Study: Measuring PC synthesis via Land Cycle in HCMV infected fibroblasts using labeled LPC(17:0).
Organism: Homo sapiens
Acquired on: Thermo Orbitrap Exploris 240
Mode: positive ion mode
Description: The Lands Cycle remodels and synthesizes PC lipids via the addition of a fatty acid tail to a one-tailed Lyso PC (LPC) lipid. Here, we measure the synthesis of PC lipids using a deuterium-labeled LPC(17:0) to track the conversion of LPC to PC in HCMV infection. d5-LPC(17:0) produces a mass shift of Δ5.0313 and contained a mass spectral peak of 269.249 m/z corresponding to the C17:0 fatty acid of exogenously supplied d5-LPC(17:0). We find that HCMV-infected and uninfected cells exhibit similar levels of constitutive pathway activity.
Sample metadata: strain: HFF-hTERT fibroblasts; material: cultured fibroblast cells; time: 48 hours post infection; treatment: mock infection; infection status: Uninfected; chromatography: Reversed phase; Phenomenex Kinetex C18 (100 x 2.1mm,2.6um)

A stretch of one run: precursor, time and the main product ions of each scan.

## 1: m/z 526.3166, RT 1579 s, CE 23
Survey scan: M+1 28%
strong (>30%): 134.1742 189.1787 352.3102 389.6720 454.6943

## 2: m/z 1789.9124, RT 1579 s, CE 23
strong (>30%): 202.0894 222.3238 293.4795 340.9133 368.2241 606.0148 765.3715 848.2660 1074.6798 1639.4130 1749.5122

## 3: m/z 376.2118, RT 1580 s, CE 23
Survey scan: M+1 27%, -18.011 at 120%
strong (>30%): 160.0778 202.0660 202.0894 228.9585 228.9720 376.2120

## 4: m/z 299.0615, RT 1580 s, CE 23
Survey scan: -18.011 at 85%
strong (>30%): 225.1281 299.0625
medium (5-30%): 135.8714 148.8732 225.1153 250.8677 285.2768

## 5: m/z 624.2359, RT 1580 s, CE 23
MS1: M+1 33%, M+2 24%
strong (>30%): 206.0255 230.1024 360.0395 442.4891

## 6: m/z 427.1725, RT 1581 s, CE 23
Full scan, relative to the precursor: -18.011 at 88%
strong (>30%): 427.1725
medium (5-30%): 72.8968 158.0200 238.2717 244.2929 261.0993

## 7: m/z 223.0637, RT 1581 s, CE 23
strong (>30%): 223.0638
medium (5-30%): 91.0196 117.8582 143.1360 207.0326

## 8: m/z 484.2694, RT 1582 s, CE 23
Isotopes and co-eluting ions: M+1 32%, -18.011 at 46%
strong (>30%): 484.2751
medium (5-30%): 67.9232 71.0092 202.0895 212.8028 467.3566

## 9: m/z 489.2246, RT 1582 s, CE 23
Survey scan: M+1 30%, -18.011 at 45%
strong (>30%): 489.2250
weak (<5%): 54.9259 178.9745 202.0896 241.2930 289.1048 330.8737 356.2829

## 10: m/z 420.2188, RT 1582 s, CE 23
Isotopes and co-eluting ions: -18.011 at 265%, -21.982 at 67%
strong (>30%): 52.9688 77.9982 95.9253 202.0896 208.8952 231.0727 234.0645 240.7827 262.1377 264.0307 287.1112 313.2827 375.7923

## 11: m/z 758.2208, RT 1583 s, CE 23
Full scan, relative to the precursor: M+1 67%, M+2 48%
strong (>30%): 281.0508 299.0616 355.0701 359.0288 415.0367 429.0883 503.1077
medium (5-30%): 149.0450 167.0557 221.0848 225.0432 239.0955 299.0821 341.0181

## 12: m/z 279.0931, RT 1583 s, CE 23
strong (>30%): 279.0931
medium (5-30%): 228.9663
weak (<5%): 69.0243

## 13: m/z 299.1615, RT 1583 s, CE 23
strong (>30%): 225.1277 299.1635
medium (5-30%): 64.0535 263.0446

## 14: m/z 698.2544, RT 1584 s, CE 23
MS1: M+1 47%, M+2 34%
strong (>30%): 126.1586 221.0851 248.2151 295.1021 339.2958 456.6911 493.2800 595.1561

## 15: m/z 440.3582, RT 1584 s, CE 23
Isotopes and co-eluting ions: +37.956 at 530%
strong (>30%): 69.9152 80.0148 168.0782 182.9593 305.9907 417.2674

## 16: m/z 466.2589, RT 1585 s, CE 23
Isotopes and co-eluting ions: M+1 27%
strong (>30%): 202.0894 228.9720 275.7889 313.9011

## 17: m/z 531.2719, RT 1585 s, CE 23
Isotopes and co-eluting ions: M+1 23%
strong (>30%): 531.2715
medium (5-30%): 77.0850 100.0740 106.9295 177.8668 228.9627 249.1949 300.7038 394.7864 440.2233 470.8818

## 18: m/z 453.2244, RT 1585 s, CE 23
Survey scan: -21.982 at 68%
strong (>30%): 453.2243
medium (5-30%): 68.0032 75.9100 76.9268 95.0965 114.8571 133.9076 163.0583 193.2277 195.0607 228.9672 335.9973 407.9696 421.6871

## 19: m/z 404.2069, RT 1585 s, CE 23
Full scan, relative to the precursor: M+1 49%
strong (>30%): 202.0780
medium (5-30%): 54.0560 58.8887 58.9352 66.0516 69.9068 72.9359 105.0560 142.9223

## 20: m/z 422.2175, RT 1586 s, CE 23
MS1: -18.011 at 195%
strong (>30%): 202.0777
medium (5-30%): 55.9512 98.0686 148.9199 226.7708 291.0347 399.0172

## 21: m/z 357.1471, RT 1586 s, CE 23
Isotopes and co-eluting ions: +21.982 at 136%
strong (>30%): 202.0776 357.1466
medium (5-30%): 158.0428 191.2197 203.0812 211.9274 221.9478

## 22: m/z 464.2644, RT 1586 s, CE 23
strong (>30%): 202.0780
medium (5-30%): 64.5507 95.8211 108.7317 228.9705 362.7706

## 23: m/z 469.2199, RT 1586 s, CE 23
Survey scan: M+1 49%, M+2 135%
strong (>30%): 202.0780 469.2210
medium (5-30%): 80.9918 111.9921 168.0416 174.8445 376.2582 383.1414

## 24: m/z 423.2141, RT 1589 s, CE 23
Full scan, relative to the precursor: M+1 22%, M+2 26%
strong (>30%): 423.2139
weak (<5%): 51.0473 99.0016 123.0667 152.0549 189.8736 203.0712 206.8692 416.5013

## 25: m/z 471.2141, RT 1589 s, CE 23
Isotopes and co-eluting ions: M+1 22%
strong (>30%): 471.2136
medium (5-30%): 202.0895
weak (<5%): 118.0735 123.9205 129.1476 227.2003 332.0258 395.2038 458.1382

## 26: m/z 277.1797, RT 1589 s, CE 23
strong (>30%): 277.1795
medium (5-30%): 221.1171

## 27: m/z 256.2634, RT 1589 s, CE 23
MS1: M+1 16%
strong (>30%): 256.2632

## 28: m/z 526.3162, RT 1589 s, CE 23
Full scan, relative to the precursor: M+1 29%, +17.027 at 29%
strong (>30%): 56.9888 75.9758 81.0111 117.8361 133.0863 136.9423 327.2002 392.1395 507.3269

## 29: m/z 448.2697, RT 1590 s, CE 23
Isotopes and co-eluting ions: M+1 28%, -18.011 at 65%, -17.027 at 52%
strong (>30%): 65.0645 195.8070 228.9653 428.1235 438.3175

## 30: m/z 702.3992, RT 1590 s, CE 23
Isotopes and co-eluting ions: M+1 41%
strong (>30%): 133.0862 152.1280 260.7125 342.6568 392.4071 442.1577 498.9275
